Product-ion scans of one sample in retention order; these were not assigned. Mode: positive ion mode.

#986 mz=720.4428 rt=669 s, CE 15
359.983,345  474.802,506
503.722,512  570.928,1000
597.476,500  610.691,387
618.702,649  635.831,464
668.425,708  703.425,852
705.335,470  710.821,554
713.762,846  717.234,940

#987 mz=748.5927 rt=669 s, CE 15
446.273,407  480.893,520
580.858,418  587.877,384
591.871,1000  642.885,746
670.936,435  674.102,695
680.424,390  689.190,509
726.707,576  726.825,678
738.701,673  740.208,559

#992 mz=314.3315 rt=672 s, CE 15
100.077,32  116.108,23
117.111,25  131.127,22
314.332,1000

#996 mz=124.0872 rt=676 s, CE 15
50.002,527  54.043,506
55.081,1000  57.953,545
69.914,412  72.964,418
73.905,436  81.035,418
84.107,582  90.072,473
97.914,600  115.905,800
121.150,545  124.089,709

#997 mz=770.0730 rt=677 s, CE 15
238.058,1000  268.227,402
403.222,414  496.807,568
527.328,343  546.459,698
560.343,456  583.098,325
640.421,302  680.065,663
680.618,935  744.905,621
757.919,740  762.264,373

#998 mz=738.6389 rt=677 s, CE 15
386.745,671  519.052,715
522.124,577  566.415,518
590.353,715  594.954,774
612.365,628  637.025,577
649.001,533  663.619,562
682.154,774  690.414,569
732.616,569  735.654,1000

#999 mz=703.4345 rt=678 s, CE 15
184.074,1000  481.031,524
497.828,450  519.661,390
569.148,437  612.615,490
617.887,464  636.143,477
644.738,605  647.573,383
656.402,746  660.085,484
664.621,632  688.641,477

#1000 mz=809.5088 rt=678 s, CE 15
164.034,549  372.232,399
501.899,1000  577.504,673
602.992,359  613.867,366
613.888,386  683.443,490
732.448,392  760.720,431
763.310,458  775.230,373
794.485,379  803.931,392

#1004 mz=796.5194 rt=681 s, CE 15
509.972,470  533.769,584
612.892,939  636.790,510
737.443,713  739.210,477
747.187,618  750.489,913
754.245,577  781.689,557
785.340,645  789.236,1000
794.639,665  796.520,940

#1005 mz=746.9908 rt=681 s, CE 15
247.249,447  401.244,698
492.711,452  537.321,452
545.109,894  597.368,547
598.869,486  617.775,508
670.098,547  672.109,687
724.534,441  731.682,643
735.504,693  739.673,1000

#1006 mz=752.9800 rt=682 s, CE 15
401.046,600  485.804,333
536.231,1000  545.997,442
572.363,333  587.362,315
623.361,727  662.857,297
691.677,285  721.778,364
733.459,285  742.805,558
745.337,588  746.626,285

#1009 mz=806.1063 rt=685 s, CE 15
408.746,445  502.794,311
527.813,311  536.530,331
561.571,409  623.512,320
674.919,1000  723.468,378
780.192,891  780.962,513
781.687,528  796.252,451
798.151,347  800.817,472

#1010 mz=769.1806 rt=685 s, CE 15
314.908,575  468.792,819
522.926,866  535.281,559
548.666,496  572.812,496
618.789,724  626.586,622
665.260,693  689.027,858
718.583,1000  736.436,709
762.712,536  762.739,748

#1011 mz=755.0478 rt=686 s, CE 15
125.003,191  184.068,236
184.073,1000  264.842,167
347.191,170  380.732,175
533.472,172  578.845,172
585.854,195  733.737,203
745.755,348  747.968,410
750.471,328  753.456,229

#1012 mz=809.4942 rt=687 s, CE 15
333.715,731  475.955,547
563.686,617  564.336,343
595.555,378  629.132,473
643.800,1000  678.930,403
693.940,358  734.938,587
772.577,647  774.487,473
780.071,363  798.769,592

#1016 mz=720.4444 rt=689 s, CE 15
388.674,368  493.970,413
519.303,403  527.566,313
570.384,368  577.848,323
583.972,428  598.877,333
651.487,313  706.418,582
706.667,368  713.828,348
718.432,562  720.434,1000

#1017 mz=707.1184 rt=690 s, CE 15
461.277,518  553.047,687
571.092,333  589.122,473
604.375,308  616.172,408
632.671,492  633.047,353
655.416,323  672.909,293
676.193,552  700.217,488
704.103,293  704.840,1000

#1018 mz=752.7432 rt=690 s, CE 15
468.281,453  490.773,409
536.526,360  578.154,542
644.539,352  664.614,607
665.422,356  713.275,296
716.943,271  739.963,300
743.457,328  745.711,1000
746.574,470  751.209,506

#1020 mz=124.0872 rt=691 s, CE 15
57.893,278  60.897,231
61.081,231  68.965,220
77.918,220  78.041,659
82.968,265  83.060,532
90.909,301  103.132,220
110.070,567  116.123,555
122.027,312  124.085,1000

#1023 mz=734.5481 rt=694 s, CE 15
242.922,417  347.877,480
403.242,449  417.921,1000
514.319,771  535.296,433
584.611,394  584.771,449
603.768,457  621.995,614
650.244,788  670.087,409
675.621,685  694.758,441

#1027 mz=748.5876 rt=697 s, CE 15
337.341,503  425.931,503
511.655,1000  532.664,599
567.833,621  656.939,569
698.426,555  713.454,781
733.649,781  739.825,628
741.113,708  742.203,555
742.461,803  744.383,708

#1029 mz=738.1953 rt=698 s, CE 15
388.240,256  459.385,573
499.678,394  513.858,1000
566.865,285  571.694,439
677.368,301  689.767,561
691.443,362  721.262,293
724.026,252  729.425,350
731.588,557  736.385,390

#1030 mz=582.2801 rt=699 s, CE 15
106.947,369  145.100,387
164.153,565  176.937,468
184.890,839  225.039,436
242.925,1000  245.899,710
377.057,242  461.280,807
486.331,258  568.360,339
568.460,242

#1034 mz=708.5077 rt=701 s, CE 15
327.077,150  383.139,229
439.204,565  440.204,166
495.263,1000  496.269,318
551.326,514  552.330,275
607.387,420  608.390,235
616.882,55  663.451,654
664.454,272  708.509,84

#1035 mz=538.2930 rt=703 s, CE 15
56.905,137  169.003,142
282.277,214  442.229,95
493.283,89  495.306,107
497.261,144  497.274,1000
497.292,150  498.273,119
500.291,131

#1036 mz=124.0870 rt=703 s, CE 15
123.089,647  124.088,963
124.168,1000

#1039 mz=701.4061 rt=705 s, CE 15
289.023,30  300.087,56
326.213,35  429.449,46
481.795,31  486.798,30
551.835,46  612.293,35
625.551,37  646.215,65
683.581,74  694.444,35
701.397,482  701.408,1000

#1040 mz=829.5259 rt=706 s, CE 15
59.051,59  331.099,400
332.099,67  399.258,75
479.548,57  516.722,189
521.417,178  575.302,194
576.307,111  630.380,148
707.951,130  782.092,55
829.519,1000  829.536,504

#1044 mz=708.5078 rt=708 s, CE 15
175.848,168  383.133,120
383.143,149  439.197,413
440.199,150  495.265,1000
496.264,173  551.321,574
552.326,196  607.386,647
608.394,282  663.445,435
663.462,138  664.452,450

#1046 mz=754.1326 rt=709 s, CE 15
445.279,530  461.289,521
533.093,925  536.823,582
555.729,507  575.949,706
619.188,575  660.175,1000
665.402,562  694.772,596
702.744,753  745.657,527
745.702,589  748.946,473

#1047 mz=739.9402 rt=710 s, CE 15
248.867,514  330.917,615
528.659,496  550.332,514
555.842,468  573.022,550
601.706,698  609.209,560
650.437,560  651.232,799
679.754,1000  709.153,569
712.843,661  712.888,578

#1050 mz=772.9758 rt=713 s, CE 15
251.257,690  490.293,698
638.867,683  680.211,920
691.265,762  752.059,762
754.669,1000  755.762,675
761.997,754  764.094,817
766.361,730  766.718,944
767.710,920  768.344,897

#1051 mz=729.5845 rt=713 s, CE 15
334.869,340  402.491,646
539.928,306  557.595,1000
592.485,393  605.960,345
631.737,369  688.091,325
691.678,369  713.284,306
717.443,286  719.854,364
722.670,311  727.249,306

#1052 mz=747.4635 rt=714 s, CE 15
274.169,672  517.339,628
569.520,920  577.837,655
578.752,699  598.878,682
601.367,912  605.391,646
622.722,611  644.594,672
692.952,1000  702.435,628
718.542,752  741.107,664

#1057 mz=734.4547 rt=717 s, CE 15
258.904,294  414.653,306
497.954,1000  529.920,263
574.347,337  591.864,302
596.997,267  613.365,325
644.597,294  671.368,247
694.623,420  722.850,749
724.451,247  730.469,271

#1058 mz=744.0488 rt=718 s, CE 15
459.300,523  495.496,580
506.554,1000  539.938,544
561.854,471  572.024,357
576.696,394  584.014,767
612.640,378  617.991,378
621.131,710  641.200,461
642.445,337  720.639,321

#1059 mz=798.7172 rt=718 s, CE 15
320.209,422  411.726,422
469.020,517  508.556,1000
510.706,844  516.621,667
659.217,660  709.442,680
730.457,564  740.189,435
775.174,660  777.671,612
794.085,463  794.445,469

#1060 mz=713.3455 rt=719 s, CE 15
431.268,560  441.529,840
478.548,500  519.313,610
555.839,650  574.366,780
577.352,1000  622.950,680
683.913,660  691.434,690
697.692,690  704.009,680
704.423,620  706.684,610

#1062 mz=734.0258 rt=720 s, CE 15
136.072,453  478.972,604
583.350,535  598.642,558
603.741,901  626.136,465
674.078,796  685.925,442
710.465,1000  712.124,465
715.329,523  720.543,872
726.899,500  730.965,506

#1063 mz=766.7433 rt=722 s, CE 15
338.191,614  445.533,626
461.275,783  545.316,771
551.343,783  552.291,807
573.606,988  634.408,843
645.066,639  649.916,843
682.433,892  731.346,639
739.783,639  752.472,1000

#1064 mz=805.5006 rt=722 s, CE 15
184.072,653  368.983,575
437.281,460  463.286,448
510.310,782  513.983,471
627.902,540  646.413,793
657.418,437  663.243,1000
753.492,460  763.962,460
781.616,667  792.493,460

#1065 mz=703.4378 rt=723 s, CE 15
86.098,290  184.075,1000
461.095,199  498.401,241
499.303,207  544.835,283
591.377,203  615.132,264
617.653,211  624.899,234
625.533,272  625.658,429
683.696,207  685.416,234

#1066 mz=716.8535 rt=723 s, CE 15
349.021,342  432.750,482
446.284,368  463.978,1000
478.295,588  502.515,649
513.797,746  517.997,474
614.631,702  632.057,360
636.388,588  640.727,781
658.095,438  677.995,456

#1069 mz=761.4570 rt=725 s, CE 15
184.068,882  187.111,583
424.012,536  518.591,567
521.635,748  537.578,606
573.863,457  607.259,472
656.594,583  663.717,472
685.417,1000  724.453,465
748.778,472  752.473,465

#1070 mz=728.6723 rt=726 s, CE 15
242.053,903  461.247,439
479.031,590  547.348,626
577.202,983  594.572,814
595.183,1000  625.432,474
639.004,563  643.906,554
669.411,385  697.230,537
720.690,376  720.941,760

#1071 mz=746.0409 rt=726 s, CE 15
184.069,506  352.066,430
524.996,318  530.319,404
542.332,497  568.017,550
568.381,424  633.280,377
636.254,364  657.202,901
735.187,1000  735.785,682
740.217,629  742.133,324

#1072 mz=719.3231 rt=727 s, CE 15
291.221,538  328.704,393
416.748,565  446.072,490
510.825,903  562.908,1000
567.028,379  571.355,497
590.395,607  644.730,469
694.262,627  705.090,614
711.202,572  713.452,510

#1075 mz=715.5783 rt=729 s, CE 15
449.662,304  493.973,336
530.019,294  532.834,294
554.747,1000  557.432,304
589.225,425  618.034,341
631.663,304  655.078,374
668.228,388  680.077,430
712.339,495  713.840,341

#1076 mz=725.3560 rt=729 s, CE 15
542.490,654  589.869,794
606.754,1000  612.182,404
631.606,471  637.658,603
647.410,427  652.735,448
658.056,397  687.844,404
697.913,529  706.102,434
707.185,743  716.424,522

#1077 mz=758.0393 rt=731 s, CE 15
98.987,148  184.071,1000
184.076,769  312.702,187
318.873,143  562.843,202
579.349,143  590.701,256
621.385,155  626.385,175
687.695,143  708.864,153
709.546,340  738.116,248

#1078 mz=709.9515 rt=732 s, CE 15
215.143,783  388.735,767
435.925,883  497.273,583
498.296,833  599.426,733
602.691,917  606.391,883
620.061,550  633.104,633
642.745,1000  660.927,767
665.451,650  696.406,600

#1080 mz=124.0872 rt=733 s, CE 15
60.952,869  76.944,515
81.112,697  83.061,788
84.034,939  91.957,424
93.869,1000  97.135,909
121.902,455  124.089,1000

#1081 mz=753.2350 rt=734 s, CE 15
360.437,657  431.260,556
521.517,1000  534.583,750
590.868,574  625.993,704
664.756,769  695.419,695
712.654,760  723.269,797
727.006,917  736.274,843
739.221,667  741.678,982

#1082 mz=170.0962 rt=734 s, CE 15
132.084,252  141.053,356
146.072,313  152.062,200
156.073,339  157.088,165
158.100,244  159.103,191
170.095,1000

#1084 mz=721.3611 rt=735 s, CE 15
213.109,675  442.273,976
448.271,699  473.527,916
507.170,1000  526.587,771
578.350,832  620.402,687
623.031,699  638.377,735
647.894,578  674.814,807
677.400,603  710.456,566

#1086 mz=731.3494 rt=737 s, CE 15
383.007,357  402.911,494
576.123,375  581.854,345
587.743,351  621.359,357
691.916,512  692.159,369
713.538,1000  715.448,339
719.847,967  723.782,405
726.710,435  727.668,363

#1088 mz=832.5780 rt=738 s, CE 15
627.528,177  649.510,241
649.523,445  650.514,296
661.075,166  724.642,161
769.636,163  773.490,207
773.501,417  774.507,158
791.507,161  817.858,175
831.066,182  832.574,1000

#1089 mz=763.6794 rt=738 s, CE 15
163.912,1000  509.973,437
510.501,747  522.669,405
620.139,481  628.142,544
718.947,513  722.420,500
737.593,323  739.572,323
740.212,513  751.484,297
755.346,449  762.150,481

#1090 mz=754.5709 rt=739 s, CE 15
454.988,639  488.299,489
522.119,1000  527.341,391
545.079,797  572.849,376
581.112,579  598.185,692
637.136,398  650.095,384
672.455,361  680.749,489
723.944,797  746.477,391

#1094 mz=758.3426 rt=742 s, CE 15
86.097,101  125.001,313
184.073,1000  292.238,110
335.192,101  412.899,131
493.557,193  569.929,190
581.750,145  630.878,110
686.429,101  709.934,110
731.771,180  740.964,126

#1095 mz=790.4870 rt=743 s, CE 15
208.963,426  373.068,443
525.346,558  531.024,639
544.555,721  555.073,688
563.004,771  573.171,426
614.921,672  676.928,524
683.370,558  724.243,1000
724.458,558  743.419,492

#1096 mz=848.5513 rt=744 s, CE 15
537.088,144  575.499,140
597.488,162  597.979,476
626.397,212  658.170,257
717.042,223  779.246,219
780.535,156  780.563,479
789.481,679  829.504,189
837.269,147  848.542,1000

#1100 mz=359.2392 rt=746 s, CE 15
196.793,91  247.045,148
260.784,91  315.136,136
344.142,102  359.236,596
359.242,1000

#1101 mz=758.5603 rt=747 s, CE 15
71.072,142  86.097,101
125.001,121  184.074,1000
225.010,131  458.776,86
496.350,125  581.124,160
585.735,86  601.629,145
601.644,89  637.218,104
758.552,146  758.566,267

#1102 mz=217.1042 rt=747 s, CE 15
81.068,289  106.063,839
118.064,306  119.083,353
128.061,370  143.073,629
146.069,367  164.112,468
180.101,355  186.116,355
190.133,1000  191.099,323
203.104,403  204.789,484

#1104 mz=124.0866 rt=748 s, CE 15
53.951,417  68.900,290
71.996,467  75.945,317
75.957,617  76.066,500
91.915,683  94.939,283
99.031,1000  113.917,400
115.057,383  116.135,833
120.024,400  124.089,683

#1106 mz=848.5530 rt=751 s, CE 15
106.953,344  184.076,172
258.898,187  570.914,183
597.484,187  645.861,228
673.975,157  696.417,138
744.937,131  789.475,370
789.492,142  820.027,206
842.484,165  848.551,1000

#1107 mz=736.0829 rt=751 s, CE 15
316.858,417  325.177,560
467.046,524  467.785,512
478.294,476  497.814,452
500.770,464  570.602,1000
582.948,750  586.368,643
596.695,774  600.379,464
607.356,488  644.888,845

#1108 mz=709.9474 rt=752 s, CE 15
249.164,620  363.175,587
382.722,533  393.260,652
447.014,1000  496.304,739
533.328,457  534.345,576
538.354,467  552.841,652
650.915,815  659.406,554
679.437,543  709.955,565

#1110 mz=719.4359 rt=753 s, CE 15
262.300,96  414.735,95
441.213,126  488.327,84
494.293,102  497.266,261
497.276,1000  498.270,122
498.285,264  576.579,88
651.367,87  689.766,88
698.148,389  719.441,607

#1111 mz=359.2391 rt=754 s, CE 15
206.091,82  220.083,82
251.043,59  256.729,88
257.951,73  285.757,97
304.188,91  327.855,76
328.015,76  329.267,67
343.156,56  347.041,82
356.059,132  359.240,1000

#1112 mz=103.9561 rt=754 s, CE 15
77.028,1000  78.284,406
82.899,460  101.330,542

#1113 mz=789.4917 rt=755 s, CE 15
446.262,405  492.891,534
553.155,1000  557.048,307
578.361,466  582.874,374
585.783,405  609.871,534
697.693,313  703.437,393
715.945,325  746.826,570
776.989,767  778.503,393

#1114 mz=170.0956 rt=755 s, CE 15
93.060,768  114.043,794
129.066,371  130.061,609
135.012,424  147.092,688
152.059,503  153.061,395
154.064,397  157.078,583
170.098,1000

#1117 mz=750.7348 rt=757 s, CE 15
510.324,437  512.317,597
514.472,619  557.538,812
579.350,470  607.368,619
614.887,530  630.396,453
630.642,508  650.804,558
699.329,801  716.404,442
728.358,1000  740.315,453

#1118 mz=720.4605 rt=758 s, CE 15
447.935,1000  449.082,862
457.173,553  461.260,485
544.195,667  553.011,642
554.328,447  559.883,569
577.987,675  622.743,439
639.791,667  646.995,447
668.993,821  699.078,504

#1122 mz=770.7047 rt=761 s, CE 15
239.751,442  243.146,448
451.178,518  536.935,604
598.073,477  619.011,430
705.925,587  718.686,668
728.635,558  749.340,604
753.910,1000  760.341,570
763.483,680  768.492,506

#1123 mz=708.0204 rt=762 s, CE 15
446.286,596  495.260,775
505.063,1000  554.531,877
568.669,663  598.570,629
607.385,854  620.379,730
647.389,832  677.418,832
678.916,730  684.824,719
697.631,585  702.231,944

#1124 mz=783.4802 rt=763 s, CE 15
184.073,1000  392.914,604
411.919,530  462.086,547
471.294,587  489.557,438
508.062,685  538.832,691
543.003,708  697.935,484
712.768,461  713.958,495
718.055,513  746.137,559

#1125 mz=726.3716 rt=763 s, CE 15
392.236,380  403.234,374
463.682,872  487.322,385
535.322,564  538.678,464
549.326,709  557.145,1000
610.516,441  620.058,341
645.613,497  687.932,330
703.831,324  716.447,369

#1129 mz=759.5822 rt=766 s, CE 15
86.096,121  124.162,114
184.073,1000  185.079,183
467.848,141  523.111,105
582.679,112  584.114,133
585.927,146  672.914,243
683.615,141  729.787,107
750.975,129  756.852,283

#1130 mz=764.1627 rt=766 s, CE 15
431.271,676  488.977,826
495.301,508  500.288,780
517.829,644  577.110,447
674.502,545  682.618,485
686.428,447  694.917,508
705.641,1000  717.195,682
724.789,651  740.256,636

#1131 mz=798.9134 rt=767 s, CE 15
546.320,430  599.698,468
632.982,481  658.912,532
679.831,620  687.105,620
687.942,456  701.924,449
707.776,437  735.169,759
745.305,753  748.299,1000
762.813,525  781.110,835

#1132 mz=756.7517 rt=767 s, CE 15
184.073,1000  187.113,278
490.289,256  491.394,323
584.072,235  594.048,271
609.696,235  614.114,235
656.056,235  667.076,265
688.838,275  691.102,226
700.441,290  702.212,259

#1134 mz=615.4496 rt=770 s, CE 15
78.003,375  101.877,295
190.090,255  224.261,260
237.145,275  266.083,400
430.179,275  434.472,235
445.721,230  512.808,245
535.882,305  577.439,315
610.508,295  615.450,1000

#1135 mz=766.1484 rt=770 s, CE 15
91.049,589  402.217,503
406.902,482  475.720,433
584.294,426  621.554,560
622.385,530  643.141,610
646.039,582  691.946,489
698.689,596  706.683,503
722.414,475  753.965,1000

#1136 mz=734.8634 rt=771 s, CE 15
267.839,680  363.360,844
475.849,695  496.569,1000
503.815,602  528.321,508
545.331,672  555.234,578
644.398,508  697.065,562
697.424,461  711.790,961
728.697,805  730.467,641

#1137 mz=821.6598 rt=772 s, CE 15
184.075,297  229.156,323
303.697,342  398.241,529
505.279,297  552.195,290
653.715,342  666.094,1000
679.761,516  711.884,465
741.903,277  766.176,729
774.009,329  804.015,439

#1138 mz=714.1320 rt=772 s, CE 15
544.839,493  547.551,514
559.004,458  560.659,514
575.736,570  606.806,922
630.928,655  636.860,852
648.133,697  649.288,556
689.639,761  695.572,1000
703.946,465  709.384,880

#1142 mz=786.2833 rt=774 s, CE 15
184.071,522  184.076,1000
310.710,215  463.217,286
578.019,638  596.386,232
629.119,286  668.026,758
692.450,265  694.682,315
703.607,249  719.894,365
769.669,257  783.791,477

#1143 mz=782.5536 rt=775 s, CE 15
184.072,255  577.521,438
594.762,204  598.773,182
599.500,503  600.499,336
682.558,424  722.471,206
723.483,373  724.493,470
725.497,278  742.476,443
767.216,201  782.560,1000

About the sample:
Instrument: Waters SYNAPT G2-S
